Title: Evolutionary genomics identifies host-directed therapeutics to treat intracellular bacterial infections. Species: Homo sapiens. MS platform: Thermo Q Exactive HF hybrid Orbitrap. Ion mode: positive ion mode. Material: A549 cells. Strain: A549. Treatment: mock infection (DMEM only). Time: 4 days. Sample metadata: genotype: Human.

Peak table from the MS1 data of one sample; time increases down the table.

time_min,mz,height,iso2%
4.63,287.889,4.2e5,-
4.63,77.039,3.9e5,-
4.63,328.915,6.7e5,-
4.63,60.064,4.7e5,-
4.63,148.043,4.1e5,-
4.63,247.165,3.0e5,-
4.65,118.123,2.2e6,-
4.65,221.095,1.8e6,5
4.65,214.080,5.9e5,-
4.65,110.020,2.0e6,-
4.65,83.060,1.8e6,-
4.65,80.049,1.0e6,-
4.65,196.165,5.4e5,-
4.65,300.289,3.9e5,-
4.65,182.981,3.5e5,-
4.65,189.073,2.5e5,-
4.65,227.011,2.3e5,-
4.67,214.085,1.0e6,-
4.67,214.077,6.9e5,-
4.67,214.074,3.1e5,-
4.68,60.045,1.1e6,-
4.68,302.207,6.5e5,-
4.68,140.962,4.2e5,-
4.68,90.055,3.7e5,-
4.68,229.155,3.6e5,-
4.68,138.043,2.7e5,-
4.68,132.065,2.7e5,-
4.70,100.076,2.6e6,-
4.70,83.060,2.2e6,-
4.70,192.159,1.2e6,-
4.71,113.964,1.2e6,-
4.71,98.512,9.8e5,-
4.72,214.100,5.5e5,-
4.72,214.101,6.1e5,-
4.72,77.039,4.7e5,-
4.72,214.105,2.8e5,-
4.72,214.070,2.3e5,-
4.73,114.066,1.7e6,-
4.74,159.969,1.0e6,-
4.74,399.260,2.7e5,-
4.75,83.060,2.0e6,-
4.75,134.081,1.7e6,-
4.75,274.274,4.6e5,-
4.75,182.190,2.4e5,-
4.76,114.091,1.3e6,-
4.76,61.040,1.2e6,-
4.76,80.049,9.6e5,-
4.76,345.001,5.1e5,-
4.76,138.091,3.0e5,-
4.77,97.076,1.3e6,-
4.77,316.223,4.4e5,-
4.77,110.020,2.1e6,-
4.77,236.150,1.0e6,-
4.77,198.176,2.8e5,-
4.78,98.512,1.2e6,-
4.78,160.031,3.2e5,-
4.79,339.177,1.2e6,-
4.79,331.002,2.5e5,-
4.81,201.123,2.6e5,-
4.81,706.586,2.4e5,-
4.81,110.522,2.3e5,-
4.81,104.071,1.8e6,-
4.81,277.997,7.0e5,-
4.81,137.017,4.7e5,-
4.81,268.126,3.2e5,-
4.81,114.061,2.7e5,-
4.81,185.989,2.3e5,-
4.82,166.086,5.9e5,-
4.82,137.065,3.8e5,-
4.82,95.086,3.3e5,-
4.82,114.071,2.7e5,-
4.83,216.095,4.8e5,-
4.84,222.990,2.9e5,-
4.85,214.145,2.4e5,-
4.86,363.050,6.3e5,-
4.86,116.143,6.0e5,-
4.87,203.048,2.6e6,-
4.87,83.060,2.5e6,-
4.87,300.192,1.8e6,-
4.87,60.045,1.3e6,-
4.87,137.039,1.1e6,-
4.87,318.300,8.0e5,-
4.87,230.144,7.0e5,-
4.87,268.117,6.4e5,-
4.87,139.050,4.0e5,-
4.87,116.082,3.1e5,-
4.87,74.060,2.9e5,-
4.87,214.077,6.8e5,-
4.87,214.032,2.4e5,-
4.88,98.512,1.2e6,-
4.88,77.039,4.3e5,-
4.88,172.119,2.4e5,-
4.89,214.105,2.7e5,-
4.90,115.063,5.0e5,-
4.90,250.105,2.4e6,-
4.90,116.071,1.8e6,-
4.90,115.070,1.8e6,-
4.90,135.102,6.3e5,-
4.90,227.125,5.2e5,-
4.90,113.115,4.7e5,-
4.90,89.507,3.2e5,-
4.90,314.147,2.4e5,-
4.91,253.123,1.4e6,-
4.91,114.091,1.1e6,-
4.91,260.185,8.0e5,-
4.91,60.081,4.8e5,-
4.91,216.113,2.7e5,-
4.92,83.060,2.7e6,-
4.92,80.049,1.1e6,-
4.92,701.559,9.3e5,-
4.92,689.559,7.9e5,-
4.92,78.173,3.2e5,-
4.92,118.082,2.6e5,-
4.92,311.040,2.4e5,-
4.92,725.557,2.3e5,-
4.92,270.119,6.8e5,-
4.93,77.039,3.8e5,-
4.95,295.066,1.6e6,-
4.95,240.109,8.9e5,-
4.96,138.043,2.5e6,-
4.96,273.084,2.4e6,-
4.96,325.162,2.0e6,-
4.96,182.104,1.8e6,-
4.96,247.165,1.7e6,-
4.96,175.002,1.4e6,-
4.96,269.101,1.1e6,-
4.96,236.970,9.7e5,-
4.96,67.026,8.4e5,-
4.96,433.244,6.2e5,-
4.96,113.035,4.6e5,-
4.96,458.062,4.4e5,-
4.96,195.099,4.3e5,-
4.96,183.076,4.3e5,-
4.96,119.035,3.7e5,-
4.96,434.339,2.7e5,-
4.96,60.058,2.5e5,-
4.96,675.543,1.4e6,-
4.96,61.040,1.1e6,-
4.96,368.029,9.3e5,-
4.96,200.103,6.7e5,-
4.96,288.191,5.4e5,-
4.96,77.039,4.0e5,-
4.96,383.204,2.9e5,-
4.96,566.093,2.7e5,-
4.96,196.159,2.6e5,-
4.96,85.084,2.5e5,-
4.96,99.092,2.4e5,-
4.97,214.085,1.2e6,-
4.97,214.100,5.8e5,-
4.98,67.025,1.3e6,-
4.98,137.041,9.7e5,-
4.98,214.078,7.7e5,-
4.98,137.077,4.0e5,-
4.98,137.018,3.3e5,-
4.98,436.355,2.5e5,-
4.98,114.128,4.7e5,-
4.98,137.057,3.6e5,-
4.98,168.096,2.7e5,-
4.99,302.171,5.5e5,-
4.99,125.107,5.4e5,-
4.99,60.058,2.6e5,-
5.00,267.134,3.9e5,-
5.00,316.284,3.6e5,-
5.00,508.376,3.2e5,-
5.00,137.054,3.0e5,-
5.01,98.512,1.1e6,-
5.01,77.039,4.2e5,-
5.03,113.964,8.8e5,-
5.03,134.117,2.1e6,-
5.03,314.207,1.0e6,-
5.04,88.112,1.0e6,-
5.04,343.295,3.8e5,-
5.05,77.039,4.2e5,-
5.05,60.058,2.3e5,-
5.05,83.060,2.1e6,-
5.05,95.049,4.5e5,-
5.06,251.185,3.1e5,-
5.07,100.076,2.6e6,-
5.07,258.170,3.0e5,-
5.07,86.096,2.1e6,-
5.07,187.108,8.3e5,-
5.07,104.127,8.3e5,-
5.07,190.126,8.2e5,-
5.07,204.098,4.3e5,-
5.09,105.114,8.9e5,-
5.10,228.196,4.0e5,-
5.10,193.044,2.7e5,-
5.10,265.121,2.0e6,-
5.10,338.341,3.1e5,-
5.10,233.149,2.8e5,-
5.11,104.100,2.5e6,-
5.11,103.809,7.8e5,-
5.11,327.008,6.9e5,-
5.11,192.138,3.8e5,-
5.11,182.980,3.0e5,-
5.12,199.188,8.0e5,-
5.12,148.114,7.3e5,-
5.12,288.191,6.4e5,-
5.12,93.074,6.1e5,-
5.12,89.507,4.1e5,-
5.12,219.174,2.7e5,-
5.12,104.116,1.5e6,-
5.12,313.143,1.2e6,-
5.12,102.091,3.7e5,-
5.13,813.682,3.7e5,-
5.14,210.058,3.7e5,-
5.14,480.344,1.1e6,-
5.14,214.102,6.5e5,-
5.14,174.953,4.0e5,-
5.14,199.181,3.2e5,-
5.15,705.588,5.9e5,-
5.16,172.956,8.4e5,-
5.16,520.339,3.8e5,-
5.16,213.983,2.9e5,-
5.16,215.088,5.3e5,-
5.18,207.207,1.8e6,-
5.18,295.223,1.4e6,-
5.18,114.167,9.7e5,-
5.18,112.050,8.9e5,-
5.19,104.406,2.7e6,-
5.19,103.809,2.4e6,-
5.19,107.126,2.0e6,-
5.19,258.108,7.0e5,-
5.20,105.114,2.4e6,-
5.20,60.081,1.2e6,-
5.20,198.177,3.5e5,-
5.20,119.068,6.8e5,-
5.20,212.074,5.2e5,-
5.20,224.012,3.3e5,-
5.21,105.113,2.8e6,-
5.21,60.045,1.0e6,-
5.21,466.329,5.5e5,-
5.21,195.157,3.6e5,-
5.22,77.039,6.1e5,-
5.22,95.086,3.4e5,-
5.23,70.065,2.5e5,-
5.24,701.558,1.1e6,-
5.24,265.122,6.8e5,-
5.24,78.174,4.3e5,-
5.24,114.128,3.5e5,-
5.24,734.567,3.0e5,-
5.24,61.040,1.4e6,-
5.24,155.118,3.2e5,-
5.25,730.535,3.9e5,-
5.25,725.556,3.0e5,-
5.26,689.559,7.0e5,-
5.26,122.096,4.4e5,-
5.26,492.308,3.1e5,-
5.26,464.314,2.6e5,-
5.26,224.996,9.4e5,-
5.26,103.809,6.4e5,-
5.26,761.588,3.2e5,-
5.28,159.113,2.6e6,-
5.28,158.154,1.9e6,-
5.28,675.543,1.5e6,-
5.28,732.553,6.0e5,-
5.28,300.192,4.8e5,-
5.28,288.192,3.6e5,-
5.28,502.292,3.6e5,-
5.28,287.233,2.6e5,-
5.28,690.562,2.4e5,-
5.28,111.092,2.3e5,-
5.28,523.359,1.6e6,-
5.28,72.081,9.5e5,-
5.28,760.584,6.8e5,-
5.28,528.393,5.7e5,-
5.28,107.070,2.3e5,-
5.29,214.102,5.3e5,-
5.29,216.095,5.0e5,-
5.29,95.049,4.0e5,-
5.29,214.146,2.7e5,-
5.30,60.045,1.1e6,-
5.30,77.039,3.8e5,-
5.31,438.298,1.8e6,-
5.31,520.340,6.9e5,-
5.31,134.081,3.6e5,-
5.31,92.037,2.6e5,-
5.31,329.899,2.4e5,-
5.32,61.040,1.2e6,-
5.34,236.113,5.0e5,-
5.34,113.115,2.4e5,-
5.35,508.376,2.6e6,-
5.35,510.392,1.3e6,-
5.35,518.322,4.7e5,-
5.35,234.097,4.5e5,-
5.35,124.083,3.5e5,-
5.35,91.054,3.1e5,-
5.35,258.095,2.9e5,-
5.35,131.118,2.8e5,-
5.35,466.293,2.8e5,-
5.35,554.393,2.7e5,-
5.35,204.087,4.6e5,-
5.35,219.134,2.6e5,-
5.35,138.091,2.5e5,-
5.36,77.039,4.4e5,-
5.36,214.074,2.8e5,-
5.36,214.030,2.4e5,-
5.37,214.080,6.9e5,-
5.37,214.101,5.5e5,-
5.38,480.345,1.0e6,-
5.38,88.112,7.9e5,-
5.38,191.038,3.0e5,-
5.38,214.105,3.2e5,-
5.39,253.118,2.0e6,-
5.39,192.047,2.8e5,-
5.40,83.060,1.6e6,-
5.40,258.170,1.5e6,-
5.41,112.112,2.5e6,-
5.41,193.044,1.7e6,-
5.42,77.039,3.9e5,-
5.42,174.022,3.7e5,-
5.42,148.043,3.1e5,-
5.42,274.176,2.0e6,-
5.42,132.102,1.2e6,-
5.42,166.072,1.1e6,-
5.42,290.973,5.8e5,-
5.42,285.994,4.9e5,-
5.42,362.185,3.6e5,-
5.42,452.277,3.1e5,-
5.43,468.308,2.8e6,4
5.43,192.052,2.5e6,-
5.43,302.196,2.4e6,-
5.43,88.022,1.9e6,-
5.43,85.132,1.3e6,-
5.43,480.309,4.7e5,-
5.43,435.009,3.4e5,-
5.44,217.068,3.4e5,-
5.44,211.133,3.1e5,-
5.44,214.034,2.4e5,-
5.45,115.075,2.4e5,-
5.45,114.066,1.1e6,-
5.45,296.158,2.4e5,-
5.47,524.371,2.3e6,7
5.47,334.295,4.4e5,-
5.47,68.130,7.5e5,-
5.47,180.069,3.8e5,-
5.47,148.097,3.1e5,-
5.48,529.399,2.4e6,4
5.48,293.191,6.5e5,-
5.48,104.071,3.9e5,-
5.48,318.148,3.9e5,-
5.48,585.374,3.9e5,-
5.49,127.073,5.4e5,-
5.49,214.100,4.8e5,-
5.49,304.187,3.4e5,-
5.49,210.058,3.3e5,-
5.49,169.257,1.7e6,-
5.49,66.115,7.8e5,-
5.50,76.076,1.5e6,-
5.50,214.105,3.2e5,-
5.51,141.959,2.4e6,-
5.51,84.126,4.5e5,-
5.52,510.392,3.8e5,-
5.53,100.076,2.3e6,-
5.53,136.062,9.8e5,-
5.53,454.293,5.1e5,-
5.54,83.060,1.4e6,-
5.54,313.154,8.8e5,-
5.54,508.376,7.2e5,-
5.54,104.071,3.7e5,-
5.54,244.154,6.4e5,-
5.54,344.218,4.0e5,-
5.56,241.227,4.8e5,-
5.56,152.047,1.9e6,35
5.56,259.147,5.3e5,-
5.57,60.064,6.2e5,-
5.57,440.313,4.1e5,-
5.57,466.329,3.2e5,-
5.59,76.076,1.5e6,-
5.59,114.066,9.0e5,-
5.59,294.145,3.3e5,-
5.60,304.186,3.5e5,-
5.61,309.144,3.0e5,-
5.61,83.060,1.4e6,-
5.61,468.308,1.3e6,-
5.61,502.293,3.2e5,-
5.62,426.169,5.9e5,-
5.63,102.055,1.0e6,-
5.63,85.132,2.4e6,-
5.63,100.076,2.4e6,-
5.63,438.298,1.7e6,-
5.63,338.341,2.7e5,-
5.64,114.066,1.0e6,-
5.64,480.309,2.9e5,-
5.64,352.165,2.6e5,-
5.65,77.039,5.0e5,-
5.65,214.105,2.7e5,-
5.65,130.086,5.5e5,-
5.67,357.213,4.7e5,-
5.67,60.058,3.2e5,-
5.67,261.164,3.1e5,-
5.67,205.118,1.0e6,-
5.67,387.224,1.0e6,-
5.67,74.071,3.7e5,-
5.67,120.081,2.5e5,-
5.67,404.250,2.3e5,-
5.68,297.144,2.6e5,-
5.69,760.512,3.8e5,-
5.69,380.181,3.3e5,-
5.69,878.574,2.7e5,-
